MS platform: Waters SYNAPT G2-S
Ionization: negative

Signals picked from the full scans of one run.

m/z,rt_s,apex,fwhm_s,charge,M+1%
479.108,241,1.2e3,33,-,-
213.111,241,1.2e3,25,-,-
235.094,241,1.1e3,25,-,-
549.110,241,9.1e2,45,-,-
541.254,241,8.8e2,28,-,-
295.113,241,7.1e2,28,-,-
457.197,241,6.7e2,16,-,-
384.930,241,4.0e2,32,-,-
348.144,241,3.7e2,25,-,-
473.190,241,3.3e2,32,-,-
443.180,245,3.5e2,52,-,-
228.130,245,2.9e2,45,-,-
453.132,249,1.2e3,21,-,-
443.186,249,8.9e2,48,-,-
181.086,249,5.8e2,25,-,-
243.878,249,5.8e2,169,-,-
607.224,249,4.5e2,32,-,-
499.171,249,2.0e2,23,-,-
375.160,253,1.2e3,33,-,-
287.147,253,9.9e2,28,-,-
554.120,253,9.7e2,16,-,-
491.144,253,9.0e2,45,-,-
223.096,253,6.8e2,16,-,-
397.852,253,3.7e2,32,-,-
452.914,253,3.3e2,35,-,-
411.122,258,1.3e3,25,1,30
169.086,258,1.2e3,25,-,-
546.246,258,8.5e2,15,-,-
495.175,261,1.2e3,16,-,-
399.160,261,1.1e3,12,-,-
445.183,261,9.2e2,25,-,-
412.199,261,8.8e2,36,-,-
648.254,261,8.6e2,23,-,-
479.182,261,8.4e2,16,-,-
487.172,261,5.3e2,45,-,-
670.239,261,2.4e2,20,-,-
364.044,265,9.6e2,20,-,-
482.239,265,4.1e2,33,-,-
499.246,265,3.0e2,36,-,-
473.103,269,9.7e2,28,-,-
441.167,269,6.6e2,53,-,-
377.175,269,6.1e2,28,-,-
549.219,269,4.0e2,33,-,-
565.213,273,9.6e2,20,-,-
277.162,278,1.3e3,28,-,-
334.128,278,1.3e3,21,-,-
307.059,278,1.1e3,17,-,-
401.138,278,9.9e2,20,-,-
433.198,278,9.1e2,48,-,-
395.111,278,7.8e2,20,-,-
333.188,278,3.0e2,40,-,-
146.936,278,2.3e2,25,-,-
223.096,281,1.0e3,20,-,-
497.226,281,5.3e2,25,-,-
304.910,281,4.1e2,28,-,-
254.915,281,4.1e2,89,-,-
431.185,286,8.8e2,89,-,-
417.133,286,8.3e2,52,-,-
349.145,286,7.3e2,48,-,-
557.190,286,2.6e2,28,-,-
363.161,289,1.2e3,20,-,-
317.119,289,9.0e2,28,-,-
405.106,289,7.8e2,28,-,-
445.204,289,3.5e2,33,-,-
297.128,289,3.3e2,51,-,-
473.135,293,8.9e2,12,-,-
229.143,293,8.6e2,25,-,-
157.012,293,4.3e2,73,-,-
227.127,298,1.3e3,20,-,-
121.029,298,2.2e2,36,-,-
611.259,301,5.5e2,20,-,-
111.008,301,2.6e2,61,-,-
185.117,306,8.7e2,56,-,-
310.927,306,4.9e2,56,-,-
541.146,306,3.8e2,28,-,-
240.902,306,3.5e2,51,-,-
205.085,306,2.6e2,33,-,-
190.926,306,2.5e2,40,-,-
443.149,306,2.4e2,28,-,-
567.062,309,7.3e2,23,-,-
401.075,309,7.1e2,23,-,-
371.155,309,4.4e2,36,-,-
253.104,309,2.8e2,36,-,-
259.179,314,1.2e3,36,1,27
166.086,314,7.4e2,40,-,-
377.079,314,6.2e2,28,-,-
521.152,314,4.8e2,25,-,-
365.882,314,3.2e2,56,-,-
409.144,314,2.6e2,20,-,-
218.981,314,2.2e2,20,-,-
318.123,314,1.7e2,23,-,-
242.941,317,8.4e2,80,-,-
151.923,317,8.3e2,154,-,-
471.215,317,7.7e2,44,-,-
389.164,317,7.2e2,20,-,-
325.149,317,7.1e2,48,-,-
396.105,317,6.8e2,20,-,-
339.862,317,3.6e2,133,-,-
186.930,317,3.3e2,28,-,-
158.978,317,3.2e2,116,-,-
